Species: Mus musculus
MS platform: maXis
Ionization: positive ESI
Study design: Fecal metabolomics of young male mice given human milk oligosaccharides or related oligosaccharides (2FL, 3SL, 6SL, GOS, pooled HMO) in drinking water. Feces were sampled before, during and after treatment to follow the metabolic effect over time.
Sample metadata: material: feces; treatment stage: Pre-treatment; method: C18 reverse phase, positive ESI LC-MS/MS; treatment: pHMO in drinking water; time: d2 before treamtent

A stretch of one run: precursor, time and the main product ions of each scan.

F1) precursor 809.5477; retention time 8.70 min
strong (>30%): 809.5439
weak (<5%): 87.0441 108.0923 117.0911 128.9642 157.1107 221.1420 310.2220 344.2390 462.9960 621.4082 784.5231 806.5284 807.1268

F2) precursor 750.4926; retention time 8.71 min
strong (>30%): 750.4926
medium (5-30%): 747.8152 748.1552
weak (<5%): 103.0391 175.1348 317.1651 549.3300 688.1367 688.4658 721.4791 721.9810 722.4834 747.4896 748.4944

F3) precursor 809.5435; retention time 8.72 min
strong (>30%): 809.5424
medium (5-30%): 505.3296
weak (<5%): 99.0774 101.1010 116.0801 151.0849 175.1337 177.1143 204.1544 436.2767 483.7589 610.3825 747.1879 805.8420

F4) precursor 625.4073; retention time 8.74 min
strong (>30%): 622.0312 623.0383 625.4063
medium (5-30%): 108.0826 117.0904 352.9360 389.2586 448.2925 455.9869 477.9889 540.0024 559.0363 622.7237 623.3766

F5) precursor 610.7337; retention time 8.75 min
strong (>30%): 610.7341
medium (5-30%): 175.1334 255.1576 335.1390 393.2068 409.2423 418.2348 447.2918 476.2801 593.3979 604.3990 608.0425 608.3798 609.0428

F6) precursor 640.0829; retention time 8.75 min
strong (>30%): 640.0774
medium (5-30%): 131.0771 389.2515 396.2289 447.2833 448.3051 505.3456 513.3138 549.3157 581.0483 624.9110 635.6061 636.9851 638.3893

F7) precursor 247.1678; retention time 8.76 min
strong (>30%): 124.0866
medium (5-30%): 84.0788 101.0451 107.0714 123.9366 125.0835 148.0843 150.0678 151.0753 157.0712 165.1144 185.1260 216.1359 217.1424

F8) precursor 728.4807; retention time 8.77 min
strong (>30%): 728.4804
medium (5-30%): 699.4749 699.9786 700.4966
weak (<5%): 87.0430 99.0847 179.1141 233.1825 456.2614 505.3005 542.1497 621.4177 669.4514 703.4643

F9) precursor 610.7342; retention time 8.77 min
strong (>30%): 610.7297
medium (5-30%): 108.0875 115.0759 117.0895 157.1061 165.1016 175.1323 199.0962 389.2166 389.2516 438.0893 447.2855 489.3238 609.0425

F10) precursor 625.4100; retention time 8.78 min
strong (>30%): 622.0311 625.4066
medium (5-30%): 127.0028 289.9405 331.2122 393.9638 447.2969 477.9911 540.0111 622.1475 622.4135 623.0341 623.3828 623.7272

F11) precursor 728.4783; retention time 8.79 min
strong (>30%): 728.4762
medium (5-30%): 699.4722
weak (<5%): 330.6614 402.2407 419.2559 447.2960 668.7650 669.1041 679.4142 689.1857 699.9748 701.0228 703.4413 703.7950

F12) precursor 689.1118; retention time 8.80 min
strong (>30%): 689.1146
medium (5-30%): 99.0779 133.0865 275.1512 324.6879 331.2111 354.0816 505.3213 611.7587 624.4208 630.0797 630.4151 634.0891 687.4059

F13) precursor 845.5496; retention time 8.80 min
strong (>30%): 845.5534
medium (5-30%): 108.0866 210.7590 563.3747 842.2399
weak (<5%): 115.0816 331.2039 476.0315 739.4470 797.4833 807.8776 810.0541 841.7882 842.9099

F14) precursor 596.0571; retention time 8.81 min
strong (>30%): 596.0560
medium (5-30%): 102.0655 117.0896 181.2185 233.1714 389.2369 390.2508 447.2973 451.2515 476.2874 540.3203 563.3696 593.3599 593.6948

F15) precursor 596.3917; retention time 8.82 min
strong (>30%): 596.3883
medium (5-30%): 99.0802 108.0876 117.0922 144.0816 184.8887 313.1971 388.7375 389.2518 447.2907 505.3330 554.0115 563.3754 593.3723

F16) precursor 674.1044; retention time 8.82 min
strong (>30%): 670.9555 671.4622 674.1038
medium (5-30%): 177.1142 343.2266 354.0747 454.2849 490.3348 614.7417 615.0659 615.4175 670.4597 671.7466 671.9623

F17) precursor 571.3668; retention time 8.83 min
strong (>30%): 391.1871 571.3653
medium (5-30%): 89.0632 97.0662 115.0755 163.0007 184.8877 305.1577 322.8687 323.2040 331.2126 342.8353 390.2545 512.8303

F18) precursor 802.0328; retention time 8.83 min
strong (>30%): 802.0286
medium (5-30%): 108.0846 117.0920 175.1306 773.0074
weak (<5%): 97.0681 172.0930 176.0988 447.2898 505.3336 549.3329 721.0858 772.5140 796.2929

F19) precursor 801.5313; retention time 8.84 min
strong (>30%): 801.5292
weak (<5%): 115.0746 117.0906 137.1030 233.1849 593.3429 642.7734 651.3862 742.1062 767.5001 768.4689 772.5199 781.8242 799.4781

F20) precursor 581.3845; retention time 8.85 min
strong (>30%): 581.3855
medium (5-30%): 117.0913 255.0517 301.1376 307.2423 312.8780 389.2512 447.2895 454.7896 465.2804 467.8419 493.2892 523.3069 579.3601

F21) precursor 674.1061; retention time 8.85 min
strong (>30%): 670.9555 671.4617 674.1056
medium (5-30%): 115.0737 133.0872 435.2465 477.3129 614.7423 615.0858 670.4555 671.4120 671.7625 671.9650 672.0945

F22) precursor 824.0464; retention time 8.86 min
strong (>30%): 824.0453
medium (5-30%): 108.0903 117.0975 157.1237 162.0533 175.1342 177.1324 233.1794 244.1676 411.2719 447.2963 464.2713 695.4403 735.4601

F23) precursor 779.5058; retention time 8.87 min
strong (>30%): 779.5045
medium (5-30%): 751.0013
weak (<5%): 99.0811 115.0719 117.0904 175.1335 362.7081 665.3940 721.4517 722.4932 722.8000 750.4832 751.4996 776.4777

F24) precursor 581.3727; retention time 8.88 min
strong (>30%): 581.3732
medium (5-30%): 103.0370 104.0412 115.0764 201.0141 301.1353 334.2471 362.8747 371.7900 373.2267 389.2452 425.2431 505.3244 579.3456

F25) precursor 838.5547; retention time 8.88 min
strong (>30%): 838.5533
medium (5-30%): 108.0824 117.0898
weak (<5%): 137.1104 215.1376 240.9197 497.3579 609.3736 730.5252 770.6777 784.4806 830.4181 835.5244 836.0327

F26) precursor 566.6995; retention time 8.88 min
strong (>30%): 566.7007
medium (5-30%): 66.9688 88.0780 89.0592 90.9737 117.0940 157.1190 158.9631 226.9979 302.1475 327.2191 387.2307 389.2357 469.7898

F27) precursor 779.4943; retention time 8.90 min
strong (>30%): 779.4939
weak (<5%): 93.0710 117.0904 375.1927 386.4773 389.2366 447.2874 491.2699 634.0610 689.3062 722.1285 723.4692 750.5027 750.9937

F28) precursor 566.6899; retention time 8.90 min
strong (>30%): 158.9606 566.6895
medium (5-30%): 97.0618 226.9515 301.1523 311.2912 312.3173 331.2000 439.2889 440.2462 481.2790 488.2952 505.3181 524.8664

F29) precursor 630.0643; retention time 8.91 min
strong (>30%): 630.0636
medium (5-30%): 236.8728 331.1971 347.1975 350.2127 389.2433 391.2119 447.2557 476.2879 605.7123 621.4063 627.7061 627.9943 628.3672

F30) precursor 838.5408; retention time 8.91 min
strong (>30%): 838.5412
medium (5-30%): 151.0834 419.2526 447.2704 725.4471 781.1489
weak (<5%): 157.1043 377.2116 389.2452 439.2806 467.3027 526.3248 562.8572 818.5051

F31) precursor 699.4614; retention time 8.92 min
strong (>30%): 699.4597
weak (<5%): 121.0665 175.1278 233.1696 331.2018 389.2391 393.2056 447.2856 462.7566 595.3384 644.0857 662.4136 674.7757 679.4368

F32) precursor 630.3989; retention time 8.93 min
strong (>30%): 630.3975
medium (5-30%): 118.0884 133.0817 165.0981 184.8797 389.2395 390.2345 429.2761 467.3007 534.3013 627.3796 627.7114 628.3901 628.6908

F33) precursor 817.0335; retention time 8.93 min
strong (>30%): 817.0331
medium (5-30%): 815.3585
weak (<5%): 99.0778 117.0878 198.9873 206.1395 257.1657 331.1916 622.7248 681.4341 718.3008 759.7686 796.8854 808.8346

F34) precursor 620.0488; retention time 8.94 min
strong (>30%): 117.0869 455.9751 539.9966 558.0062 620.0471
medium (5-30%): 269.9299 331.9426 351.9487 393.9835 475.9799 477.9776 491.2997 540.9925 616.7394

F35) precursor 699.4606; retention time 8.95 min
strong (>30%): 699.4603
weak (<5%): 117.0883 175.1276 233.1693 389.2459 411.2383 411.9186 433.2540 447.2816 505.3195 506.3350 513.2893 621.3978 679.4353

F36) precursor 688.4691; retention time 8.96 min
strong (>30%): 117.0883 157.1014 331.1992 371.2354 389.2440 447.2821 505.3234 563.3640 564.3624 621.4141 679.4482
medium (5-30%): 447.7761 483.2911 681.4230

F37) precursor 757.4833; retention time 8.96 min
strong (>30%): 757.4847
medium (5-30%): 117.0517 728.4833 728.9866 755.4335
weak (<5%): 175.1266 313.1958 373.2243 429.2993 622.3795 681.7708 708.7645 729.5089 737.8149

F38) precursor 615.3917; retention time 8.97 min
strong (>30%): 329.2357
medium (5-30%): 330.2379 331.2365 615.3885
weak (<5%): 102.0710 393.2051 451.2414

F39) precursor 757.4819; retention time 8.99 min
strong (>30%): 757.4817
medium (5-30%): 117.0518 117.0890 175.1319 447.2757 697.7907 728.4850 729.9784
weak (<5%): 233.1735 331.1883 505.3122 742.4637 755.4342 755.4904

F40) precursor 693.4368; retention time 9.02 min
strong (>30%): 693.4343
medium (5-30%): 115.0690 117.0879 329.2336 339.1591 447.2826 461.2685 512.8033 513.2806 526.8261 634.0679 634.4053 634.7360 635.0776

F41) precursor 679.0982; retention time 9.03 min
strong (>30%): 679.0963
medium (5-30%): 117.0895 133.0876 175.1284 382.1017 433.2291 462.2566 475.2933 509.2860 563.3524 619.7343 620.0713 676.7409 677.0580

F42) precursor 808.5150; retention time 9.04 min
strong (>30%): 808.5172
weak (<5%): 99.0797 103.0394 186.1192 207.1398 237.1302 353.2107 433.2336 607.3353 707.6848 746.4813 779.4927 780.0127 781.4655

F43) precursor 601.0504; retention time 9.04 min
strong (>30%): 601.0471
medium (5-30%): 115.0711 315.1796 329.2268 337.1932 377.0938 407.2179 433.2272 440.7951 458.7925 595.3477
weak (<5%): 154.1016 331.2051 465.2620

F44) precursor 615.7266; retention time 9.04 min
strong (>30%): 615.7215
medium (5-30%): 115.0734 275.1436 295.1630 329.2361 351.2259 351.7216 374.1964 402.2375 423.7924 433.2206 563.3563 611.8838 613.3906

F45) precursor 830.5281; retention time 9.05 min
strong (>30%): 830.5273
medium (5-30%): 496.3148 651.3984 786.8110
weak (<5%): 116.0754 205.1134 254.1992 299.1425 331.1970 389.2378 391.2212 419.2135 447.2775 771.5015

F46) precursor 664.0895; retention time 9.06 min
strong (>30%): 664.0922
medium (5-30%): 99.0805 157.1206 175.1270 177.1161 388.2314 411.7316 446.2784 469.2678 483.2869 556.3254 609.3975 642.1711 661.4263

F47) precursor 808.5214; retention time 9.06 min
strong (>30%): 808.5237
medium (5-30%): 117.0869
weak (<5%): 84.0426 108.0818 115.0741 147.0749 255.1553 273.1889 331.1956 371.2400 375.1895 723.4302 780.0120 805.5423

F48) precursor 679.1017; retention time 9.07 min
strong (>30%): 679.1015
medium (5-30%): 115.0744 117.0898 157.1181 177.1084 389.2485 397.2233 421.2682 447.2962 621.4103
weak (<5%): 173.0988 477.2926 644.0256 654.0692

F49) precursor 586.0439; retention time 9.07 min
strong (>30%): 586.0403
medium (5-30%): 117.0863 186.1176 211.1085 259.1230 319.1659 371.2361 389.2497 403.2404 409.2570 460.7692 537.3180 578.8442 584.4086

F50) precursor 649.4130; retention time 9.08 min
strong (>30%): 649.4130
medium (5-30%): 374.7249 405.2396 407.1888 439.7777 447.2931 535.3429 622.3669 625.3674 647.0640
weak (<5%): 447.2585 483.2900 491.3101 537.3079

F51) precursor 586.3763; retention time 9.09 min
strong (>30%): 586.3738
medium (5-30%): 147.0697 313.1972 329.2383 350.2334 375.1917 378.1924 383.1298 389.2440 403.2274 433.2336 447.2841 461.7798 584.8654

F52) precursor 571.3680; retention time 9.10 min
strong (>30%): 571.3651
medium (5-30%): 115.0745 231.0740 245.1026 342.2068 432.1915 436.4130 447.2822 475.3212 505.3248 522.6721 548.0278 555.3491 568.5563

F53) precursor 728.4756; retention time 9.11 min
strong (>30%): 728.4749
weak (<5%): 117.0899 144.0712 157.1165 175.1283 389.2394 447.2805 505.3196 563.3684 668.0872 672.7654 679.4344 725.1102 726.7805

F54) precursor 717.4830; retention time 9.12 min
strong (>30%): 117.0879 175.1292 255.1441 331.2003 371.2302 387.2277 389.2403 403.2377 447.2789 505.3174 506.3212 563.3578 621.4017 679.4362

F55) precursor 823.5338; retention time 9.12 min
strong (>30%): 823.5342
weak (<5%): 97.0671 108.0802 115.0717 117.0861 177.1104 186.1192 233.1669 447.2789 503.3051 505.3191 695.4296 723.4622 820.1832

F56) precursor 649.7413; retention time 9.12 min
strong (>30%): 649.7410
medium (5-30%): 133.0797 175.1292 342.2065 393.1968 407.2063 410.2345 438.2265 495.2620 527.3141 565.3441 622.3830 633.3765 648.0289

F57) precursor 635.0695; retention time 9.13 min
strong (>30%): 635.0660
medium (5-30%): 158.9598 175.1278 283.2536 375.2176 409.7555 445.2462 521.3246 631.8814 632.0508 632.3804 632.3871 632.7062 633.3802

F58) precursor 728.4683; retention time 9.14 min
strong (>30%): 728.4691
weak (<5%): 157.1154 175.1271 177.1070 331.1974 371.2232 389.2390 447.2762 469.2727 505.3060 563.3572 622.3970 668.0786 726.7709

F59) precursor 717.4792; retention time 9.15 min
strong (>30%): 117.0874 175.1290 389.2344 390.2380 447.2768 505.3174 506.3152 563.3552 564.3500 621.3960 679.4362 713.4446 713.7710
medium (5-30%): 448.2856

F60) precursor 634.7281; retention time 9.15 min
strong (>30%): 634.7262
medium (5-30%): 329.2303 447.2740 505.3087 593.3535 632.0219 632.1214
weak (<5%): 117.0843 133.0808 331.1766 371.2262 477.2737 545.3370 632.3822

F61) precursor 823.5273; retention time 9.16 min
strong (>30%): 823.5272
medium (5-30%): 820.5076 820.8369
weak (<5%): 233.1652 463.2667 505.3197 563.3519 601.0411 749.4749 765.4810 801.5159 820.1641 821.1575 821.5032

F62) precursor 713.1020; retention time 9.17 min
strong (>30%): 713.1030
medium (5-30%): 117.0877 133.0804 653.4017 711.4041
weak (<5%): 353.1878 389.2301 435.2307 476.7571 523.2818 593.3771 658.0852 658.4069 710.4560

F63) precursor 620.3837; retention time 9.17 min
strong (>30%): 620.3812
medium (5-30%): 117.0866 393.9533 455.9698 457.9651 475.9775 539.9833 557.9979
weak (<5%): 290.9163 331.9384 388.2259 493.2710 540.0566 617.3528

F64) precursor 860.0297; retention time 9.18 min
strong (>30%): 860.0314
weak (<5%): 115.0702 175.1160 175.1398 187.1294 234.1722 477.2502 563.3549 708.4464 767.4354 806.1578 823.5211 824.5392 831.0463

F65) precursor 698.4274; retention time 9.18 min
strong (>30%): 698.4258
medium (5-30%): 395.2173
weak (<5%): 133.0793 175.1280 177.1051 275.1327 377.1972 388.2415 449.2434 463.2613 639.0553 639.7369 695.4128 695.7448

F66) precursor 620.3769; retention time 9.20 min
strong (>30%): 620.3757
medium (5-30%): 389.2318 393.9436 465.2415 477.9566 539.9778
weak (<5%): 117.0853 305.1425 415.9479 447.2698 455.9710 491.2940 557.9904 618.3932

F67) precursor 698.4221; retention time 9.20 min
strong (>30%): 698.4205
weak (<5%): 133.0767 166.0822 197.1038 352.2011 389.2272 405.2241 551.3085 639.3909 643.7380 679.0667 695.7239 696.3944 696.7228

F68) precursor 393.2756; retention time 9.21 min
strong (>30%): 149.0159
medium (5-30%): 105.0635 105.0814 121.0256 148.9557 150.0193 159.1093 167.0247 179.0267 212.0342 226.9400 254.0399 319.9352 393.2724

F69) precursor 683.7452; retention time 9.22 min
strong (>30%): 683.7437
medium (5-30%): 681.0474
weak (<5%): 99.0745 115.0710 133.0754 157.1087 177.1050 184.8802 380.2297 418.2274 453.7653 512.2922 623.3497 665.3619

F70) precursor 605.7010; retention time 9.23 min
strong (>30%): 605.6994
medium (5-30%): 115.0682 175.1263 184.8787 301.1289 402.2266 432.2426 447.2587
weak (<5%): 233.1609 305.1366 417.2234 505.3016 602.7266 603.3481

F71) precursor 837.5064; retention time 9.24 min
strong (>30%): 837.5081
medium (5-30%): 790.7943
weak (<5%): 117.0832 175.1251 273.1895 331.1952 351.1992 375.1836 438.7479 467.7812 496.8144 497.8135 621.3672 781.4604

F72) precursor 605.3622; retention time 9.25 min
strong (>30%): 605.3613
medium (5-30%): 117.0855 313.1781 374.2132 389.2310 432.2384 435.2339 447.2632 460.2498
weak (<5%): 331.1606 377.1955 429.2485 462.2622 603.3690

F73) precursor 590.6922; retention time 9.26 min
strong (>30%): 590.6886
medium (5-30%): 87.0388 108.0791 115.0678 117.0839 271.1383 319.1490 388.2045 390.2300 391.2027 435.2262 447.2705 497.2888 588.3788

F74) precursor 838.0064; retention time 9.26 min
strong (>30%): 838.0065
medium (5-30%): 103.0321 186.1148 206.1279 375.2083 409.2433 438.7652 496.3022 496.7939 525.3245 554.3391 670.4275 757.9688 836.2242

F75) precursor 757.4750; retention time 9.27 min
strong (>30%): 757.4747
weak (<5%): 99.0749 115.0708 117.0837 166.0803 186.1127 389.2270 454.2489 505.3035 563.3458 621.3762 702.0912 732.7629 755.4150

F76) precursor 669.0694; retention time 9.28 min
strong (>30%): 669.0673
medium (5-30%): 667.3617
weak (<5%): 103.0704 133.0797 157.1216 380.7386 389.2154 409.2422 418.2238 424.2473 468.2727 666.7066 667.0325 667.0718

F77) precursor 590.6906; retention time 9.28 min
strong (>30%): 590.6877
medium (5-30%): 160.1005 175.1246 331.1877 389.2269 390.2404 433.2515 439.2596 447.2298 447.2641 571.3635 588.3458
weak (<5%): 100.0820 497.2868

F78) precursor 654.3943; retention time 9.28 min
strong (>30%): 654.3934
medium (5-30%): 117.0852 435.2371 447.2700 651.7176
weak (<5%): 99.0762 108.0785 175.1268 223.1310 327.0629 371.2164 389.2315 417.2323 484.2658

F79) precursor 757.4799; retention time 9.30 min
strong (>30%): 757.4805
weak (<5%): 117.0880 186.1140 233.1655 389.2314 447.2726 505.3087 563.3484 564.3533 621.3943 679.4254 732.7836 737.4668 755.4089

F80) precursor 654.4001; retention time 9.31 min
strong (>30%): 654.3995
weak (<5%): 89.0590 157.1118 177.1015 197.1066 205.1335 347.2041 389.2264 402.2410 409.2552 465.2565 483.2791 488.3011 637.3764

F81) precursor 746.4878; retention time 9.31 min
strong (>30%): 115.0683 117.0857 233.1628 313.1858 389.2289 447.2703 505.3119 506.3130 563.3465 564.3535 621.3898 622.3899 679.4234 737.4608

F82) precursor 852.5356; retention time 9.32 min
strong (>30%): 852.5375
weak (<5%): 117.0868 175.1257 233.1654 347.1819 389.2228 505.3123 521.2966 561.3363 563.3392 579.3439 593.3537 753.4561 825.9507

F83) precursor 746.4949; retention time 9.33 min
strong (>30%): 117.0866 175.1255 197.1067 233.1651 313.1849 331.1924 389.2360 447.2766 448.2816 505.3163 563.3571 621.3948 622.3986 679.4283

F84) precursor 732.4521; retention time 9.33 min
strong (>30%): 732.4527
weak (<5%): 99.0782 117.0859 144.0742 191.1210 305.1432 349.1690 399.1237 421.2274 433.2344 447.2699 505.3085 549.3282 730.0934

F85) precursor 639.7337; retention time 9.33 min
strong (>30%): 639.7323
medium (5-30%): 433.2607 505.3136
weak (<5%): 108.0823 133.0814 175.1274 371.2159 381.2216 405.2315 593.3578 636.7013 636.9047 637.1484 637.4030

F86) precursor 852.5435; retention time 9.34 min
strong (>30%): 852.5427
weak (<5%): 99.0770 157.1017 175.1276 178.1127 186.1147 191.1216 216.1207 389.2397 447.2748 492.2620 566.4286 753.4525 845.1456

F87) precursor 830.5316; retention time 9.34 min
strong (>30%): 830.5323
weak (<5%): 99.0736 115.0684 117.0861 175.1247 389.2350 419.2363 445.2559 447.2790 505.3088 535.3138 651.4037 709.4434 827.5059

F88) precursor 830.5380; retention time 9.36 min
strong (>30%): 830.5387
weak (<5%): 99.0758 117.0870 157.1185 175.1300 215.1429 361.2082 445.2582 447.2765 505.3322 621.3923 795.5231 810.1757 827.0112

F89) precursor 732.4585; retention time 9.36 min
strong (>30%): 732.4591
medium (5-30%): 99.0748
weak (<5%): 87.0421 117.0872 133.0789 368.1950 375.2162 483.2817 591.3651 673.0947 688.1068 688.4509 700.4269 730.1029

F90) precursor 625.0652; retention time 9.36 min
strong (>30%): 622.0099 625.0619
medium (5-30%): 108.0815 447.2767 623.0095 623.3522
weak (<5%): 99.0762 374.2118 389.2386 393.9560 433.2497 455.9698 493.2816 539.9898

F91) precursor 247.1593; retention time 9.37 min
strong (>30%): 124.0830
medium (5-30%): 50.9164 95.0212 107.0591 117.0676 125.0871 148.0840 148.1157 165.1064 189.1057 199.1255 245.0976 245.1376 245.1692
